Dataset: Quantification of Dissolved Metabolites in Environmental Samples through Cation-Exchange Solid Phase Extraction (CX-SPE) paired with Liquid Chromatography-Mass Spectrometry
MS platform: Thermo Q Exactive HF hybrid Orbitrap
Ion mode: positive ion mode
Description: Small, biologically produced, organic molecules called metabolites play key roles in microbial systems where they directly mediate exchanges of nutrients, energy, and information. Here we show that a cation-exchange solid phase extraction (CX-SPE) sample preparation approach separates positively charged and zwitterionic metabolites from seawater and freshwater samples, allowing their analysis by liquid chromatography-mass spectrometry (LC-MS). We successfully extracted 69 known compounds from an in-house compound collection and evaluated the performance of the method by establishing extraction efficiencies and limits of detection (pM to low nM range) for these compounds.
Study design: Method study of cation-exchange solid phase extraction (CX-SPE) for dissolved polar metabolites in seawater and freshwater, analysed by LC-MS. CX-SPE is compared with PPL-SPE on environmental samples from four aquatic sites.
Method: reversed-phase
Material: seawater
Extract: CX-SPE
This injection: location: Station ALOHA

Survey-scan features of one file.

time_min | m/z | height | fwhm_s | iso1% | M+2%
2.53 | 250.144 | 1.0e5 | 4 | - | -
2.53 | 180.102 | 1.1e5 | 8 | - | -
2.53 | 99.014 | 1.0e5 | 2 | - | -
2.54 | 135.044 | 1.3e5 | 8 | - | -
2.57 | 349.053 | 9.4e4 | 4 | - | -
2.57 | 211.144 | 1.6e5 | 4 | - | -
2.57 | 151.112 | 8.0e4 | 9 | - | -
2.58 | 213.924 | 8.9e4 | 3 | - | -
2.58 | 149.045 | 1.0e5 | 4 | - | -
2.60 | 167.055 | 1.4e5 | 4 | - | -
2.60 | 99.014 | 9.8e4 | 6 | - | -
2.60 | 314.217 | 8.1e4 | 4 | - | -
2.60 | 181.086 | 7.9e4 | 4 | - | -
2.61 | 110.522 | 1.3e5 | 2 | - | -
2.61 | 143.107 | 1.2e5 | 5 | - | -
2.61 | 129.091 | 1.6e5 | 13 | - | -
2.63 | 130.008 | 4.9e5 | 323 | - | -
2.63 | 211.133 | 1.6e5 | 6 | - | -
2.64 | 328.197 | 8.5e4 | 4 | - | -
2.64 | 145.134 | 1.6e5 | 6 | - | -
2.64 | 123.117 | 1.6e5 | 5 | - | -
2.64 | 110.522 | 1.3e5 | 2 | - | -
2.65 | 174.055 | 1.1e5 | 4 | - | -
2.67 | 110.522 | 1.5e5 | 2 | - | -
2.67 | 219.113 | 8.3e4 | 5 | - | -
2.69 | 172.133 | 2.4e5 | 7 | 11 | -
2.70 | 99.014 | 8.7e4 | 2 | - | -
2.70 | 188.563 | 2.1e5 | 34 | - | -
2.70 | 155.107 | 1.6e5 | 6 | - | -
2.74 | 246.149 | 1.1e5 | 3 | - | -
2.74 | 259.165 | 9.1e4 | 4 | - | -
2.74 | 99.014 | 8.7e4 | 2 | - | -
2.76 | 109.065 | 1.4e5 | 5 | - | -
2.76 | 110.522 | 1.3e5 | 5 | - | -
2.76 | 169.086 | 2.1e5 | 7 | - | -
2.76 | 168.138 | 1.5e5 | 12 | - | -
2.77 | 232.154 | 1.3e5 | 5 | - | -
2.78 | 130.123 | 1.0e5 | 6 | - | -
2.79 | 99.014 | 9.3e4 | 7 | - | -
2.80 | 394.213 | 1.6e5 | 7 | - | -
2.80 | 154.123 | 1.2e5 | 29 | - | -
2.81 | 371.228 | 4.6e5 | 5 | 19 | -
2.81 | 110.522 | 1.2e5 | 4 | - | -
2.82 | 222.112 | 8.4e4 | 9 | - | -
2.82 | 179.037 | 2.0e5 | 161 | - | -
2.82 | 409.184 | 1.2e5 | 7 | 21 | -
2.82 | 227.093 | 1.1e5 | 6 | - | -
2.83 | 127.076 | 3.1e5 | 6 | 7 | -
2.85 | 110.522 | 1.1e5 | 2 | - | -
2.88 | 255.944 | 1.9e5 | 208 | - | -
2.88 | 110.522 | 1.2e5 | 1 | - | -
2.88 | 169.122 | 8.0e4 | 13 | - | -
2.88 | 151.112 | 1.0e5 | 5 | - | -
2.89 | 208.133 | 1.6e5 | 5 | - | -
2.89 | 171.102 | 1.4e5 | 10 | - | -
2.89 | 111.044 | 1.3e5 | 5 | - | -
2.89 | 107.086 | 1.2e5 | 7 | - | -
2.89 | 191.081 | 1.2e5 | 4 | - | -
2.89 | 153.091 | 1.9e5 | 10 | - | -
2.90 | 99.014 | 9.1e4 | 11 | - | -
2.90 | 402.233 | 2.5e5 | 4 | 17 | -
2.91 | 110.522 | 1.5e5 | 3 | - | -
2.92 | 147.055 | 8.8e4 | 6 | - | -
2.93 | 222.149 | 9.5e4 | 7 | - | -
2.93 | 136.039 | 1.5e5 | 4 | - | -
2.93 | 110.522 | 1.1e5 | 4 | - | -
2.94 | 154.050 | 7.8e4 | 9 | - | -
2.96 | 252.198 | 2.7e5 | 4 | - | -
2.96 | 121.557 | 1.5e5 | 4 | - | -
2.96 | 251.201 | 8.2e4 | 4 | - | -
2.96 | 207.585 | 7.9e4 | 3 | - | -
2.96 | 101.097 | 2.8e5 | 4 | - | -
2.96 | 145.122 | 2.5e5 | 4 | - | -
2.96 | 201.089 | 1.9e5 | 4 | - | -
2.96 | 119.054 | 1.2e5 | 4 | - | -
2.96 | 142.572 | 9.8e4 | 4 | - | -
2.97 | 186.044 | 1.7e5 | 4 | - | -
2.97 | 182.106 | 1.7e5 | 3 | - | -
2.97 | 262.050 | 1.2e5 | 5 | - | -
2.97 | 347.240 | 1.1e5 | 3 | - | -
2.97 | 202.016 | 8.6e4 | 4 | - | -
2.97 | 145.017 | 8.0e4 | 4 | - | -
2.97 | 143.107 | 1.5e5 | 6 | - | -
2.97 | 142.123 | 1.2e5 | 5 | - | -
2.97 | 263.058 | 1.1e5 | 4 | - | -
2.97 | 233.096 | 9.0e4 | 4 | - | -
2.97 | 229.122 | 8.8e4 | 4 | - | -
2.98 | 130.086 | 7.8e4 | 6 | - | -
2.99 | 447.347 | 1.1e5 | 6 | - | -
2.99 | 211.144 | 9.6e4 | 5 | - | -
3.00 | 115.958 | 9.4e4 | 199 | - | -
3.00 | 151.091 | 1.0e5 | 2 | - | -
3.01 | 197.097 | 1.6e5 | 2 | - | -
3.03 | 248.165 | 1.1e5 | 4 | - | -
3.04 | 151.091 | 2.9e5 | 4 | 14 | -
3.04 | 170.081 | 9.3e4 | 5 | - | -
3.05 | 197.097 | 3.8e5 | 4 | - | -
3.05 | 111.081 | 2.1e5 | 12 | - | -
3.05 | 218.072 | 8.0e4 | 5 | - | -
3.05 | 110.522 | 1.3e5 | 6 | - | -
3.06 | 129.055 | 1.8e5 | 5 | - | -
3.06 | 212.165 | 1.4e5 | 10 | - | -
3.06 | 226.180 | 1.2e5 | 7 | - | -
3.06 | 101.060 | 1.7e5 | 5 | - | -
3.06 | 158.549 | 9.0e4 | 4 | - | -
3.07 | 125.060 | 1.6e5 | 6 | - | -
3.09 | 207.159 | 1.3e5 | 10 | - | -
3.09 | 222.112 | 1.6e5 | 5 | - | -
3.10 | 229.141 | 8.9e4 | 8 | - | -
3.10 | 95.086 | 2.4e5 | 5 | - | -
3.10 | 141.091 | 1.3e5 | 15 | - | -
3.10 | 110.522 | 1.3e5 | 3 | - | -
3.10 | 252.217 | 9.3e4 | 9 | - | -
3.12 | 99.014 | 8.7e4 | 2 | - | -
3.13 | 237.075 | 8.1e4 | 94 | - | -
3.13 | 232.154 | 1.2e5 | 6 | - | -
3.14 | 125.096 | 9.6e4 | 6 | - | -
3.15 | 99.014 | 8.1e4 | 4 | - | -
3.15 | 192.066 | 1.5e5 | 4 | - | -
3.16 | 244.100 | 1.3e5 | 4 | - | -
3.17 | 134.060 | 3.3e5 | 4 | 11 | -
3.18 | 147.044 | 3.6e5 | 4 | 9 | -
3.19 | 157.047 | 2.3e5 | 166 | - | -
3.21 | 462.291 | 8.4e4 | 5 | - | -
3.21 | 110.522 | 1.4e5 | 9 | - | -
3.22 | 120.056 | 1.2e5 | 4 | - | -
3.23 | 136.076 | 1.4e5 | 6 | - | -
3.23 | 129.127 | 9.1e4 | 5 | - | -
3.23 | 99.014 | 8.6e4 | 6 | - | -
3.23 | 188.563 | 2.2e5 | 7 | - | -
3.24 | 213.924 | 9.0e4 | 8 | - | -
3.24 | 216.096 | 2.8e5 | 80 | - | -
3.25 | 130.123 | 3.1e5 | 5 | 8 | -
3.25 | 260.151 | 1.8e5 | 31 | - | -
3.25 | 182.118 | 8.3e4 | 8 | - | -
3.26 | 188.563 | 2.2e5 | 2 | - | -
3.27 | 302.175 | 1.0e5 | 6 | - | -
3.29 | 110.522 | 1.4e5 | 2 | - | -
3.31 | 202.086 | 4.0e5 | 4 | 15 | -
3.31 | 188.563 | 2.5e5 | 4 | - | -
3.32 | 110.522 | 1.7e5 | 3 | - | -
3.32 | 99.014 | 7.7e4 | 2 | - | -
3.32 | 270.113 | 1.6e5 | 4 | - | -
3.34 | 136.103 | 1.7e5 | 4 | - | -
3.38 | 138.055 | 4.9e5 | 5 | - | -
3.38 | 164.071 | 1.2e5 | 5 | - | -
3.40 | 226.180 | 4.5e5 | 7 | 14 | -
3.40 | 110.522 | 1.8e5 | 5 | - | -
3.40 | 249.170 | 1.1e5 | 6 | - | -
3.41 | 180.102 | 1.1e5 | 7 | - | -
3.41 | 201.168 | 9.0e4 | 6 | - | -
3.41 | 143.126 | 7.8e4 | 5 | - | -
3.42 | 301.137 | 1.6e5 | 7 | - | -
3.42 | 324.213 | 8.6e4 | 7 | - | -
3.43 | 322.051 | 3.4e5 | 4 | 18 | -
3.43 | 271.152 | 1.9e5 | 8 | - | -
3.43 | 210.538 | 9.8e4 | 3 | 32 | -
3.44 | 280.191 | 8.6e4 | 6 | - | -
3.46 | 99.014 | 8.6e4 | 13 | - | -
3.48 | 227.070 | 1.6e5 | 5 | - | -
3.50 | 135.117 | 8.3e4 | 6 | - | -
3.50 | 102.533 | 7.9e4 | 4 | - | -
3.52 | 158.063 | 8.0e4 | 5 | - | -
3.54 | 143.107 | 1.2e5 | 6 | - | -
3.54 | 166.086 | 9.4e4 | 6 | - | -
3.55 | 135.044 | 2.9e5 | 4 | - | -
3.55 | 110.522 | 1.9e5 | 8 | - | -
3.55 | 174.953 | 1.3e5 | 330 | - | -
3.55 | 181.050 | 7.8e4 | 5 | - | -
3.55 | 296.243 | 2.6e5 | 9 | 17 | -
3.55 | 92.523 | 1.1e5 | 6 | - | -
3.55 | 372.223 | 9.1e4 | 4 | - | -
3.55 | 97.065 | 8.5e4 | 91 | - | -
3.56 | 254.070 | 1.8e5 | 3 | - | -
3.56 | 168.066 | 1.2e5 | 4 | - | -
3.56 | 99.532 | 2.9e5 | 192 | - | -
3.56 | 338.025 | 2.8e5 | 4 | 18 | -
3.56 | 175.096 | 1.4e5 | 3 | - | -
3.56 | 222.508 | 1.2e5 | 4 | - | -
3.56 | 303.076 | 1.1e5 | 3 | - | -
3.56 | 345.127 | 1.1e5 | 4 | - | -
3.56 | 185.559 | 9.1e4 | 5 | - | -
3.57 | 208.035 | 3.1e5 | 3 | 28 | -
3.57 | 157.086 | 2.0e5 | 4 | - | -
3.57 | 168.565 | 1.0e5 | 6 | - | -
3.57 | 298.722 | 8.5e4 | 4 | - | -
3.57 | 301.425 | 8.5e4 | 4 | - | -
3.57 | 299.061 | 8.4e4 | 3 | - | -
3.57 | 218.524 | 1.7e5 | 3 | - | -
3.57 | 148.052 | 1.6e5 | 4 | - | -
3.57 | 333.589 | 1.2e5 | 3 | 53 | -
3.57 | 218.096 | 8.9e4 | 4 | - | -
3.57 | 384.021 | 8.5e4 | 3 | - | -
3.58 | 243.044 | 2.8e5 | 4 | - | -
3.58 | 299.795 | 1.2e5 | 3 | - | -
3.58 | 393.209 | 8.6e4 | 3 | - | -
3.58 | 219.104 | 1.9e5 | 4 | 24 | -
3.58 | 102.533 | 1.1e5 | 5 | - | -
3.58 | 234.034 | 1.1e5 | 4 | - | -
3.58 | 150.091 | 8.8e4 | 6 | - | -
3.59 | 259.017 | 1.1e5 | 4 | - | -
3.59 | 220.028 | 1.0e5 | 4 | - | -
3.60 | 157.134 | 1.7e5 | 5 | - | -
3.60 | 202.144 | 9.2e4 | 3 | - | -
3.61 | 141.091 | 1.3e5 | 7 | - | -
3.62 | 179.064 | 8.6e4 | 7 | - | -
3.63 | 161.060 | 8.6e4 | 5 | - | -
3.64 | 274.144 | 1.7e5 | 4 | 19 | -
3.64 | 136.076 | 1.5e5 | 5 | - | -
3.64 | 460.312 | 3.8e5 | 5 | 22 | -
3.64 | 415.254 | 3.8e5 | 4 | 19 | -
3.64 | 453.210 | 1.1e5 | 5 | - | -
3.65 | 99.014 | 9.2e4 | 10 | - | -
3.67 | 200.128 | 8.3e4 | 4 | - | -
3.70 | 188.563 | 2.8e5 | 28 | - | -
3.70 | 91.028 | 1.2e5 | 184 | - | -
3.71 | 204.138 | 2.2e5 | 4 | 16 | -
3.72 | 446.260 | 3.2e5 | 3 | 19 | -
3.73 | 155.070 | 1.5e5 | 4 | - | -
3.74 | 141.037 | 3.4e5 | 5 | - | -
3.74 | 111.044 | 9.7e4 | 5 | - | -
3.76 | 124.076 | 1.5e5 | 5 | - | -
3.76 | 317.030 | 7.8e4 | 3 | - | -
3.77 | 164.071 | 1.0e5 | 4 | - | -
3.79 | 151.039 | 1.6e5 | 4 | - | -
3.79 | 169.050 | 9.3e4 | 4 | - | -
3.79 | 126.091 | 8.5e4 | 13 | - | -
3.80 | 102.533 | 1.1e5 | 9 | - | -
3.81 | 310.238 | 1.3e5 | 4 | - | -
3.81 | 102.533 | 9.2e4 | 1 | - | -
3.82 | 122.068 | 1.5e5 | 6 | - | -
3.82 | 323.077 | 9.4e4 | 3 | - | -
3.82 | 177.148 | 9.0e4 | 6 | - | -
3.83 | 246.170 | 8.3e4 | 4 | - | -
3.84 | 102.533 | 1.0e5 | 2 | - | -
3.85 | 180.065 | 9.5e4 | 4 | - | -
3.85 | 194.118 | 1.9e5 | 10 | 18 | -
3.86 | 506.317 | 1.5e5 | 3 | 23 | -
3.87 | 212.165 | 1.5e5 | 12 | - | -
3.87 | 159.065 | 1.3e5 | 4 | - | -
3.87 | 264.144 | 7.8e4 | 3 | - | -
3.87 | 236.113 | 2.5e5 | 3 | - | -
3.87 | 231.051 | 2.2e5 | 3 | 24 | -
3.87 | 219.543 | 1.6e5 | 3 | 19 | -
3.88 | 172.133 | 2.6e5 | 9 | - | -
3.88 | 210.538 | 2.5e5 | 3 | 19 | -
3.88 | 131.107 | 1.6e5 | 5 | - | -
3.88 | 205.060 | 1.0e5 | 4 | - | -
3.89 | 155.047 | 4.0e5 | 4 | - | -
3.89 | 208.154 | 2.7e5 | 4 | - | -
3.89 | 127.016 | 1.3e5 | 4 | - | -
3.89 | 213.110 | 4.5e5 | 4 | - | -
3.89 | 228.136 | 2.1e5 | 4 | - | -
3.90 | 233.186 | 2.8e5 | 4 | - | -
3.90 | 124.112 | 1.3e5 | 3 | - | -
3.90 | 125.096 | 1.2e5 | 4 | - | -
3.90 | 153.091 | 9.4e4 | 8 | - | -
3.90 | 142.123 | 3.1e5 | 3 | - | -
3.90 | 217.191 | 9.1e4 | 7 | - | -
3.91 | 188.563 | 2.9e5 | 7 | - | -
3.91 | 210.110 | 1.6e5 | 3 | - | -
3.92 | 167.107 | 1.7e5 | 6 | - | -
3.92 | 141.037 | 4.2e5 | 6 | 10 | -
3.92 | 102.533 | 1.3e5 | 5 | - | -
3.92 | 290.085 | 7.8e4 | 3 | - | -
3.93 | 316.191 | 9.5e4 | 3 | - | -
3.94 | 188.563 | 3.9e5 | 12 | - | -
3.94 | 323.077 | 1.4e5 | 4 | 24 | -
3.96 | 182.118 | 8.2e4 | 19 | - | -
3.98 | 102.533 | 1.3e5 | 3 | - | -
3.98 | 314.085 | 4.2e5 | 3 | 19 | -
3.98 | 237.149 | 3.4e5 | 5 | 14 | -
3.98 | 292.100 | 2.3e5 | 3 | 18 | -
3.99 | 143.107 | 1.1e5 | 9 | - | -
3.99 | 229.141 | 1.4e5 | 4 | - | -
3.99 | 147.044 | 8.1e4 | 11 | - | -
4.00 | 207.159 | 4.1e5 | 4 | 12 | -
4.00 | 252.217 | 2.3e5 | 4 | 13 | -
4.00 | 224.186 | 1.6e5 | 4 | - | -
4.00 | 99.014 | 8.9e4 | 3 | - | -
4.02 | 203.081 | 1.1e5 | 4 | - | -
4.03 | 102.533 | 1.5e5 | 6 | - | -
4.03 | 294.133 | 7.8e4 | 4 | - | -
4.04 | 139.112 | 1.4e5 | 5 | - | -
4.06 | 230.118 | 1.9e5 | 5 | - | -
4.07 | 161.060 | 2.0e5 | 4 | 11 | -
4.07 | 320.186 | 1.4e5 | 5 | 22 | -
4.07 | 133.065 | 9.0e4 | 4 | - | -
4.08 | 119.086 | 9.6e4 | 6 | - | -
4.10 | 141.037 | 1.5e5 | 6 | - | -
4.12 | 313.141 | 1.7e5 | 7 | - | -
4.13 | 140.107 | 4.8e5 | 5 | 8 | -
4.13 | 257.136 | 1.2e5 | 6 | - | -
4.13 | 186.149 | 1.1e5 | 4 | - | -
4.13 | 235.154 | 1.0e5 | 5 | - | -
4.13 | 280.212 | 9.9e4 | 5 | - | -
4.13 | 323.077 | 9.0e4 | 3 | - | -
4.13 | 102.533 | 1.5e5 | 3 | - | -
4.14 | 149.035 | 1.0e5 | 315 | - | -
4.15 | 188.563 | 3.6e5 | 2 | - | -
4.15 | 459.280 | 3.2e5 | 3 | 22 | -
4.15 | 179.037 | 2.1e5 | 182 | 15 | -
4.16 | 194.118 | 2.2e5 | 21 | - | -
4.17 | 504.338 | 3.4e5 | 4 | 25 | -
4.17 | 188.563 | 3.1e5 | 1 | - | -
4.17 | 178.050 | 9.4e4 | 3 | - | -
4.18 | 204.102 | 1.5e5 | 4 | - | -
4.18 | 102.533 | 1.6e5 | 2 | - | -
4.18 | 316.191 | 1.2e5 | 3 | - | -
4.18 | 264.196 | 1.2e5 | 6 | - | -
4.18 | 416.249 | 8.9e4 | 3 | - | -
4.18 | 497.236 | 8.9e4 | 5 | - | -
4.20 | 313.049 | 8.3e4 | 3 | - | -
4.21 | 188.563 | 3.5e5 | 6 | - | -
4.22 | 490.286 | 3.2e5 | 3 | 19 | -
4.22 | 177.091 | 1.6e5 | 7 | - | -
4.23 | 206.118 | 4.5e5 | 4 | 14 | -
4.23 | 150.055 | 1.9e5 | 4 | - | -
4.23 | 184.043 | 1.2e5 | 4 | - | -
4.23 | 306.116 | 9.2e4 | 3 | - | -
4.23 | 130.123 | 5.0e5 | 4 | - | -
4.23 | 177.055 | 2.6e5 | 5 | 15 | -
4.23 | 169.122 | 1.4e5 | 17 | - | -
4.23 | 145.065 | 9.0e4 | 13 | - | -
4.23 | 168.066 | 8.5e4 | 4 | - | -
4.23 | 173.060 | 8.2e4 | 4 | - | -
4.24 | 231.567 | 3.1e5 | 3 | 18 | -
4.24 | 405.135 | 1.5e5 | 3 | 15 | -
4.24 | 252.080 | 5.0e5 | 3 | 22 | -
4.24 | 382.150 | 2.2e5 | 3 | - | -
4.24 | 467.106 | 1.2e5 | 3 | - | -
4.25 | 153.055 | 4.2e5 | 4 | 9 | -
4.26 | 199.988 | 4.4e5 | 406 | - | -
4.26 | 151.112 | 1.4e5 | 20 | - | -
4.27 | 550.344 | 1.6e5 | 3 | 29 | -
4.27 | 185.117 | 8.6e4 | 12 | - | -
4.28 | 280.191 | 1.6e5 | 4 | - | -
4.28 | 107.086 | 1.4e5 | 17 | - | -
4.28 | 193.050 | 1.0e5 | 5 | - | -
4.28 | 187.144 | 1.1e5 | 4 | - | -
4.29 | 227.139 | 8.9e4 | 3 | - | -
4.29 | 149.060 | 2.3e5 | 4 | - | -
4.29 | 266.175 | 8.6e4 | 5 | - | -
4.31 | 316.064 | 2.7e5 | 3 | 19 | -
4.32 | 188.563 | 3.5e5 | 5 | - | -
4.32 | 314.175 | 1.3e5 | 6 | - | -
4.33 | 102.533 | 1.8e5 | 10 | - | -
4.33 | 183.102 | 1.3e5 | 5 | - | -
4.33 | 205.083 | 9.7e4 | 4 | - | -
4.34 | 200.128 | 9.8e4 | 4 | - | -
4.36 | 169.134 | 1.1e5 | 4 | - | -
4.36 | 155.107 | 1.2e5 | 5 | - | -
4.36 | 124.112 | 8.5e4 | 4 | - | -
4.37 | 205.097 | 4.5e5 | 3 | 9 | 6
4.37 | 409.005 | 1.4e5 | 3 | - | -
4.37 | 207.088 | 2.2e5 | 3 | 12 | -
4.38 | 206.082 | 1.7e5 | 3 | - | -
4.39 | 188.563 | 3.3e5 | 3 | - | -
4.40 | 167.070 | 1.7e5 | 3 | - | -
4.40 | 224.128 | 3.1e5 | 4 | 15 | -
4.41 | 371.265 | 1.3e5 | 3 | - | -
4.41 | 110.097 | 8.2e4 | 4 | - | -
4.43 | 168.138 | 4.1e5 | 13 | 13 | -
4.46 | 188.563 | 3.8e5 | 6 | - | -
4.47 | 159.117 | 1.1e5 | 4 | - | -
4.48 | 206.118 | 5.0e5 | 4 | 13 | -
4.48 | 105.034 | 9.1e4 | 4 | - | -
4.48 | 110.060 | 2.3e5 | 8 | - | -
4.49 | 165.091 | 1.0e5 | 5 | - | -
4.49 | 179.107 | 8.5e4 | 4 | - | -
4.50 | 102.533 | 1.9e5 | 11 | - | -
4.50 | 125.096 | 1.7e5 | 7 | - | -
4.52 | 503.306 | 2.4e5 | 3 | 23 | -
4.52 | 141.051 | 1.8e5 | 358 | - | -
4.52 | 525.289 | 4.5e5 | 4 | 25 | -
4.52 | 548.365 | 1.5e5 | 4 | 25 | -
4.53 | 280.191 | 8.0e4 | 8 | - | -
4.53 | 144.138 | 4.2e5 | 5 | 12 | -
4.53 | 177.055 | 4.0e5 | 5 | 10 | -
4.53 | 195.101 | 1.1e5 | 2 | - | -
4.53 | 169.544 | 8.3e4 | 5 | - | -
4.54 | 266.054 | 1.5e5 | 3 | - | -
4.55 | 195.102 | 1.2e5 | 2 | - | -
4.55 | 154.123 | 1.0e5 | 7 | - | -
4.55 | 109.102 | 2.3e5 | 4 | - | -
4.56 | 155.107 | 1.3e5 | 5 | - | -
4.56 | 188.563 | 4.0e5 | 3 | - | -
4.56 | 146.060 | 2.5e5 | 5 | - | -
4.56 | 302.175 | 8.5e4 | 9 | - | -
4.57 | 236.222 | 3.0e5 | 5 | 15 | -
4.57 | 213.146 | 2.4e5 | 4 | - | -
4.57 | 313.141 | 1.8e5 | 5 | - | -
4.57 | 183.157 | 1.6e5 | 11 | - | -
4.57 | 135.102 | 1.1e5 | 5 | - | -
4.57 | 594.370 | 9.4e4 | 2 | - | -
4.57 | 436.231 | 8.3e4 | 3 | - | -
4.58 | 534.313 | 2.7e5 | 3 | 21 | -
4.58 | 314.085 | 1.8e5 | 3 | 18 | -
4.59 | 278.212 | 7.8e4 | 4 | - | -
4.60 | 188.563 | 3.9e5 | 5 | - | -
